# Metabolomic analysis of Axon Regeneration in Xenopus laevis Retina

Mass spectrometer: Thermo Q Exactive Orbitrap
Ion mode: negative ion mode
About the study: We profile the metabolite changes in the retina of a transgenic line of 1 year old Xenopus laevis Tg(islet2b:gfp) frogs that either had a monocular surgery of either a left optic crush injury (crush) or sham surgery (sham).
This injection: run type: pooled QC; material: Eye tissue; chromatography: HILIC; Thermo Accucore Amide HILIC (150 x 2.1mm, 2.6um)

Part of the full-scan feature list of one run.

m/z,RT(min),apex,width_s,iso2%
210.783,2.37,5.1e3,28,-
188.844,2.37,4.8e3,25,-
252.737,2.37,4.4e3,9,-
322.662,2.37,3.3e3,16,-
248.741,2.37,3.0e3,18,-
270.775,2.37,2.9e3,16,-
249.789,2.37,2.2e3,15,-
301.718,2.37,1.9e3,24,-
191.997,2.37,1.4e3,15,-
102.956,2.41,9.9e3,14,-
270.751,2.41,8.4e3,24,-
98.906,2.41,7.5e3,33,-
351.911,2.41,7.4e3,33,-
278.712,2.41,6.1e3,21,-
100.904,2.41,4.7e3,30,-
89.023,2.41,4.5e3,35,-
104.953,2.41,4.2e3,18,-
195.805,2.41,3.4e3,11,-
292.753,2.41,3.3e3,27,-
320.664,2.41,2.9e3,16,-
170.944,2.41,2.7e3,23,-
154.923,2.41,2.3e3,37,-
297.722,2.41,2.2e3,18,-
238.932,2.41,2.2e3,21,-
324.660,2.41,1.8e3,16,-
189.892,2.41,1.5e3,20,-
231.818,2.41,1.4e3,19,-
266.762,2.41,1.4e3,18,-
142.855,2.45,2.1e3,26,-
91.876,2.45,1.9e3,58,-
167.900,2.45,1.6e3,33,-
172.083,2.48,1.1e4,16,-
315.694,2.48,1.1e4,18,-
309.700,2.48,8.7e3,18,-
169.849,2.48,7.7e3,25,-
290.755,2.48,6.2e3,22,-
146.907,2.48,5.0e3,22,-
186.846,2.48,4.3e3,22,-
187.894,2.48,3.6e3,30,-
174.864,2.48,3.3e3,39,-
